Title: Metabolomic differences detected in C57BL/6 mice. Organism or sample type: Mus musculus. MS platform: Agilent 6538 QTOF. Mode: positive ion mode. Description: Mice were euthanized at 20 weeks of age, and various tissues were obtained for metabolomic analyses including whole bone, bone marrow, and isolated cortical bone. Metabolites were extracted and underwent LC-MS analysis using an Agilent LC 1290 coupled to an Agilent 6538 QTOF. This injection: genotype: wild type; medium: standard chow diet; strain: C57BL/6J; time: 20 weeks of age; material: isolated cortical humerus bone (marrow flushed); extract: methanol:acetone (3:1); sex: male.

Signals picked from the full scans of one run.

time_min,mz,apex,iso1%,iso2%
0.98,618.446,9.4e4,54,-
0.98,531.264,9.2e4,-,-
0.98,574.424,7.1e4,58,-
0.98,551.346,7.1e4,33,-
0.98,135.077,5.1e4,-,-
0.98,281.133,4.6e4,19,-
0.98,400.334,4.3e4,-,-
0.98,468.386,3.9e4,-,-
0.98,554.454,3.7e4,-,-
0.98,510.430,3.5e4,-,-
0.98,530.399,3.5e4,-,-
0.98,512.404,3.3e4,-,-
0.98,531.376,3.3e4,-,-
0.98,582.495,3.3e4,-,-
0.98,540.442,3.1e4,34,-
0.98,556.437,3.0e4,41,-
0.98,496.416,2.8e4,-,-
0.98,424.357,2.7e4,-,-
0.98,487.353,2.5e4,-,-
0.98,538.463,2.1e4,-,-
0.98,426.351,1.9e4,-,-
0.98,466.401,1.8e4,-,-
0.98,107.081,1.7e4,-,-
0.98,568.471,1.7e4,-,-
0.98,741.426,1.6e4,-,-
0.98,524.440,1.5e4,-,-
0.98,526.426,1.5e4,-,-
0.98,612.493,1.4e4,-,-
0.98,549.347,1.4e4,-,-
0.98,452.387,1.4e4,-,-
1.01,625.385,3.1e6,33,7
1.01,581.354,2.5e6,33,6
1.01,648.459,1.5e6,36,8
1.01,620.428,1.3e6,35,8
1.01,493.306,1.2e6,28,5
1.01,576.401,9.1e5,34,8
1.01,415.208,7.5e5,27,4
1.01,851.389,7.2e5,54,16
1.01,532.379,4.5e5,33,7
1.01,449.279,3.7e5,27,5
1.01,119.082,2.0e5,10,6
1.01,639.395,1.4e5,-,-
1.01,683.421,1.4e5,-,-
1.01,405.255,1.3e5,24,-
1.01,641.358,1.0e5,32,15
1.01,103.952,8.8e4,-,-
1.01,662.473,8.8e4,-,-
1.01,138.097,7.1e4,-,-
1.01,597.328,7.0e4,-,-
1.01,634.445,6.9e4,39,-
1.01,632.467,6.2e4,46,-
1.01,444.324,4.6e4,-,-
1.01,588.436,4.5e4,-,-
1.01,603.404,4.4e4,-,-
1.01,559.378,4.3e4,-,-
1.01,590.420,4.2e4,-,-
1.01,150.123,4.1e4,-,-
1.01,507.324,4.1e4,28,-
1.01,515.353,4.1e4,-,-
1.01,105.951,3.8e4,-,-
1.01,544.411,3.8e4,-,-
1.01,553.308,3.8e4,33,12
1.01,471.326,3.1e4,-,-
1.01,500.384,2.5e4,46,-
1.01,600.460,2.5e4,24,-
1.01,432.231,2.5e4,38,-
1.01,546.392,2.2e4,-,-
1.01,621.538,2.2e4,-,-
1.01,628.493,2.0e4,-,-
1.01,791.427,1.9e4,53,-
1.01,642.503,1.7e4,-,-
1.01,443.327,1.7e4,-,-
1.01,357.255,1.6e4,-,-
1.01,614.474,1.6e4,-,-
1.01,570.446,1.5e4,-,-
1.01,456.361,1.4e4,-,-
1.01,491.307,1.4e4,-,-
1.01,572.425,1.3e4,-,-
1.01,130.155,1.3e4,-,-
1.01,807.416,1.3e4,-,-
1.01,823.364,1.1e4,-,-
1.01,139.109,1.1e4,-,-
1.01,230.245,1.1e4,-,-
1.01,509.284,1.1e4,-,-
1.01,528.406,1.1e4,-,-
1.01,331.204,1.1e4,-,-
1.01,397.195,1.0e4,-,-
1.01,599.335,1.0e4,-,-
1.01,686.534,9.8e3,-,-
1.01,353.223,9.3e3,-,-
1.01,377.220,9.1e3,-,-
1.01,867.370,8.9e3,57,-
1.01,645.486,8.7e3,-,-
1.01,295.111,8.5e3,-,-
1.03,669.410,2.2e6,36,8
1.03,437.183,1.4e6,25,4
1.03,664.453,1.3e6,38,9
1.03,713.437,9.6e5,39,9
1.03,245.133,8.8e5,11,1
1.03,289.155,5.9e5,14,2
1.03,124.082,5.5e5,8,-
1.03,136.110,1.1e5,-,-
1.03,676.493,8.0e4,-,-
1.03,678.466,7.6e4,-,-
1.03,100.109,4.3e4,-,-
1.03,103.074,3.7e4,-,-
1.03,692.598,3.6e4,39,-
1.03,148.110,1.9e4,-,-
1.03,137.110,1.8e4,-,-
1.03,537.463,1.7e4,-,-
1.03,535.336,1.3e4,-,-
1.03,162.123,1.3e4,-,-
1.03,223.150,1.2e4,-,-
1.03,184.094,1.0e4,-,-
1.03,303.135,9.8e3,-,-
1.03,660.478,9.4e3,64,-
1.03,702.527,8.9e3,-,-
1.03,142.082,8.4e3,-,-
1.03,859.491,8.4e3,-,-
1.05,122.095,4.0e5,-,-
1.05,757.458,3.9e5,-,-
1.05,488.290,1.4e5,32,10
1.05,685.386,1.2e5,37,15
1.05,720.515,9.9e4,-,-
1.05,722.495,5.4e4,-,-
1.05,759.470,4.4e4,22,-
1.05,267.175,2.7e4,-,-
1.05,284.203,2.6e4,-,-
1.05,333.144,2.0e4,-,-
1.05,134.093,1.4e4,-,-
1.05,505.172,1.4e4,-,-
1.05,549.201,1.3e4,34,-
1.05,590.226,9.5e3,-,-
1.05,735.321,8.5e3,-,-
1.05,751.316,8.3e3,43,-
1.08,453.164,6.2e4,31,-
1.08,273.126,1.8e4,-,-
1.08,808.562,1.5e4,63,-
1.08,495.146,1.3e4,-,-
1.08,743.425,9.5e3,-,-
1.10,708.476,6.4e5,41,10
1.10,102.127,4.3e5,-,-
1.10,764.539,5.0e4,43,-
1.10,313.239,2.5e4,-,-
1.10,588.208,8.7e3,35,-
1.12,312.230,1.5e5,-,-
1.12,729.410,1.1e5,38,18
1.12,736.623,4.4e4,-,-
1.12,231.117,2.3e4,-,-
1.12,176.025,1.5e4,-,-
1.14,287.053,1.1e4,-,-
1.17,628.336,6.2e4,39,10
1.17,772.483,1.4e4,-,-
1.17,688.513,1.2e4,41,-
1.19,794.551,5.2e4,45,-
1.19,766.521,3.0e4,-,-
1.19,560.539,1.9e4,-,-
1.19,808.572,1.2e4,-,-
1.19,563.416,1.1e4,-,-
1.21,752.509,2.6e5,43,-
1.21,108.077,1.5e4,-,-
1.21,775.434,8.6e3,35,-
1.23,780.536,6.4e5,43,11
1.23,243.117,3.0e4,-,-
1.26,604.429,1.5e6,40,8
1.26,618.446,5.5e4,42,-
1.26,597.336,3.2e4,-,-
1.26,583.369,1.7e4,-,-
1.26,262.196,1.2e4,21,-
1.28,732.532,1.2e4,40,18
1.28,598.484,9.4e3,-,-
1.28,584.461,9.1e3,-,-
1.30,192.155,4.2e5,11,2
1.30,174.143,2.2e5,-,-
1.30,267.056,3.7e4,11,-
1.30,175.150,2.1e4,-,-
1.30,298.220,1.8e4,-,-
1.30,393.219,1.4e4,30,-
1.30,266.170,9.2e3,-,-
1.33,648.459,2.5e6,35,8
1.33,662.473,1.0e5,41,-
1.33,356.256,8.8e4,20,4
1.33,838.573,4.9e4,47,-
1.33,134.113,3.1e4,-,-
1.33,156.135,3.1e4,9,-
1.33,444.272,2.9e4,27,-
1.33,116.106,2.3e4,-,-
1.33,474.252,2.2e4,38,-
1.35,824.562,4.4e5,44,12
1.35,400.250,2.8e4,20,-
1.35,337.123,1.6e4,19,-
1.35,231.080,1.2e4,-,-
1.35,642.503,8.9e3,36,-
1.37,706.497,9.3e4,44,-
1.37,321.123,4.3e4,17,-
1.37,275.107,3.1e4,13,-
1.37,817.457,2.8e4,47,22
1.37,192.020,1.9e4,-,-
1.37,326.210,1.4e4,20,-
1.37,377.173,9.7e3,-,-
1.39,692.488,1.7e6,39,10
1.39,319.132,4.3e4,18,-
1.39,678.466,3.0e4,-,-
1.39,265.076,2.0e4,-,-
1.39,342.244,2.0e4,-,-
1.39,533.101,1.3e4,30,-
1.39,531.120,8.6e3,-,-
1.39,418.076,8.4e3,-,-
1.42,669.410,7.5e5,35,8
1.42,664.453,5.4e5,37,9
1.42,685.386,9.2e4,40,16
1.42,683.421,3.9e4,40,-
1.42,488.298,2.1e4,-,-
1.42,311.198,1.2e4,-,-
1.42,776.558,8.0e3,45,-
1.44,628.336,4.8e4,-,-
1.44,287.053,1.9e4,-,-
1.44,370.235,1.3e4,28,-
1.44,303.135,1.3e4,20,-
1.44,204.118,9.4e3,-,-
1.46,214.136,1.9e5,10,1
1.46,333.182,3.9e4,21,-
1.46,555.085,1.8e4,24,11
1.46,347.164,1.5e4,-,-
1.46,553.103,8.3e3,-,-
1.48,289.036,8.0e4,11,-
1.48,750.525,6.1e4,46,-
1.48,882.602,1.6e4,54,-
1.48,421.196,1.3e4,23,-
1.48,440.060,1.2e4,21,-
1.48,385.137,1.0e4,-,-
1.51,736.510,8.5e5,40,10
1.51,868.586,9.5e4,51,15
1.51,727.449,6.1e4,40,-
1.51,722.495,3.4e4,41,-
1.51,195.117,1.8e4,-,-
1.53,713.437,9.8e5,40,10
1.53,708.476,4.3e5,43,10
1.53,729.410,8.8e4,37,16
1.53,174.010,3.1e4,-,-
1.53,841.556,2.2e4,-,-
1.55,840.558,5.2e4,47,-
1.55,861.487,1.4e4,51,25
1.60,173.076,3.6e4,-,-
1.60,363.155,2.4e4,17,-
1.60,391.188,1.4e4,21,-
1.60,414.266,9.7e3,-,-
1.62,465.222,1.5e4,20,-
1.62,386.230,1.0e4,-,-
1.62,257.097,8.7e3,-,-
1.64,217.205,8.2e3,-,-
1.67,771.478,6.7e4,43,-
1.67,825.571,4.3e4,-,-
1.69,757.458,8.8e5,42,10
1.69,752.509,2.7e5,43,12
1.69,773.431,5.4e4,45,16
1.78,435.215,1.3e4,26,-
1.80,217.097,1.0e6,9,1
1.82,884.586,1.9e4,49,15
1.82,838.583,1.5e4,-,-
1.82,810.551,1.4e4,48,20
1.82,509.252,1.3e4,-,-
1.85,796.533,1.2e5,51,15
1.85,815.500,5.7e4,47,-
1.87,801.487,6.7e5,44,11
1.87,825.561,7.5e4,-,-
1.92,753.492,1.3e4,44,-
1.94,197.001,1.5e5,7,-
1.94,284.203,6.7e4,14,3
1.94,239.142,6.2e4,-,-
1.94,203.011,4.4e4,-,-
1.96,912.614,2.4e4,61,18
1.96,133.084,9.6e3,-,-
1.98,429.163,1.8e4,-,-
1.98,414.974,1.3e4,21,-
2.01,138.101,6.4e4,-,-
2.01,407.182,3.4e4,21,-
2.01,553.275,1.2e4,29,-
2.01,414.981,1.1e4,24,-
2.03,218.982,6.5e4,-,-
2.03,859.529,5.3e4,45,-
2.03,135.001,2.9e4,-,-
2.03,841.556,2.1e4,38,10
2.03,286.971,1.7e4,-,-
2.03,956.638,8.7e3,60,20
2.05,845.516,5.3e5,45,13
2.05,110.031,1.9e4,-,-
2.05,354.958,1.6e4,11,-
2.05,441.257,9.3e3,30,-
2.07,434.250,6.7e4,48,-
2.07,153.039,4.1e4,-,-
2.10,261.128,2.7e6,10,2
2.10,797.515,1.3e4,45,-
2.14,328.230,3.2e4,22,-
2.17,451.205,2.4e4,22,-
2.17,301.122,1.4e4,16,-
2.17,270.975,1.3e4,-,-
2.17,371.943,1.0e4,-,-
2.17,597.302,9.2e3,31,-
2.19,437.183,3.2e4,-,-
2.19,473.193,2.6e4,23,-
2.19,463.274,2.5e4,56,-
2.19,451.212,2.3e4,-,-
2.19,283.172,1.3e4,-,-
2.21,903.555,4.3e4,47,17
2.21,277.118,1.3e4,-,-
2.23,889.538,3.3e5,47,14
2.23,456.264,1.8e5,49,-
2.23,517.218,1.6e4,-,-
2.23,160.127,1.3e4,-,-
2.26,203.046,3.0e4,-,-
2.26,104.990,1.9e4,-,-
2.28,305.154,1.3e6,13,2
2.28,102.088,9.9e4,-,-
2.28,841.537,1.1e4,42,18
2.28,529.294,1.0e4,49,-
2.28,233.061,9.8e3,-,-
2.32,977.593,3.3e4,56,19
2.32,160.132,1.3e4,-,-
2.35,137.106,2.5e4,-,-
2.35,345.145,1.8e4,16,-
2.35,233.056,1.2e4,-,-
2.37,372.252,2.4e4,20,-
2.37,495.231,2.3e4,30,-
2.37,447.894,1.2e4,-,-
2.39,485.282,4.1e4,47,-
2.39,351.180,2.3e4,15,-
2.39,947.577,1.9e4,62,22
2.39,298.340,9.6e3,-,-
2.42,478.275,2.2e5,53,-
2.42,933.562,1.2e5,50,17
2.42,340.349,1.7e4,-,-
2.42,475.799,1.5e4,-,-
2.42,379.907,1.1e4,-,-
2.44,120.097,7.5e4,-,-
2.44,175.952,9.9e3,-,-
2.44,332.325,8.6e3,26,-
2.46,107.965,7.6e4,-,-
2.46,243.936,5.5e4,3,-
2.46,454.276,1.8e4,39,-
2.46,464.885,1.3e4,-,-
2.46,260.925,9.6e3,-,-
2.46,549.861,9.0e3,-,-
2.46,617.850,8.8e3,-,-
2.48,349.176,9.1e5,-,-
2.48,350.184,1.3e5,-,-
2.48,327.197,1.3e4,19,-
2.51,365.153,2.4e4,16,11
2.51,532.877,1.1e4,-,-
2.51,600.860,8.9e3,-,-
2.53,123.088,6.3e5,-,-
2.53,529.310,2.3e4,58,-
2.55,379.913,8.8e3,-,-
2.55,736.831,8.6e3,-,-
2.55,200.945,8.0e3,-,-
2.57,158.959,2.7e4,-,-
2.57,447.901,1.3e4,-,-
2.57,539.262,1.2e4,30,-
2.57,284.290,1.1e4,23,-
2.57,312.322,1.1e4,-,-
2.57,362.917,8.8e3,-,-
2.57,719.843,8.1e3,-,-
2.60,226.948,8.6e4,-,-
2.60,507.300,4.4e4,50,-
2.60,416.278,1.1e4,23,-
2.60,362.924,8.8e3,-,-
2.60,651.855,8.8e3,-,-
2.60,583.873,8.3e3,-,-
2.60,200.950,8.1e3,-,-
2.62,104.104,2.0e6,5,-
2.62,500.290,2.1e5,53,-
2.62,497.812,2.4e4,-,-
2.62,234.976,1.3e4,-,-
2.62,430.908,1.2e4,-,-
2.64,498.309,2.5e4,46,-
2.64,509.276,9.2e3,41,-
2.66,316.980,2.6e4,10,-
2.66,476.292,2.1e4,51,-
2.66,338.958,8.9e3,-,-
2.69,393.206,8.7e5,18,3
2.71,371.219,1.4e4,-,-
2.71,212.140,1.2e4,-,-
2.73,409.178,1.3e5,17,10
2.73,388.249,2.5e4,28,-
2.80,196.982,2.7e4,8,9
2.80,119.032,2.1e4,-,-
2.80,218.962,1.8e4,-,-
2.82,137.041,3.9e5,-,-
2.82,181.007,1.7e5,7,-
2.82,291.062,7.8e4,12,2
2.82,159.025,7.0e4,-,-
2.82,313.048,6.4e4,14,-
2.82,432.274,5.6e4,19,5
2.82,110.031,2.3e4,6,-
2.82,329.018,1.4e4,14,-
2.82,140.103,1.3e4,-,-
2.82,415.250,1.3e4,-,-
2.82,541.841,1.2e4,-,-
2.82,583.285,1.1e4,28,-
2.82,538.277,9.0e3,69,-
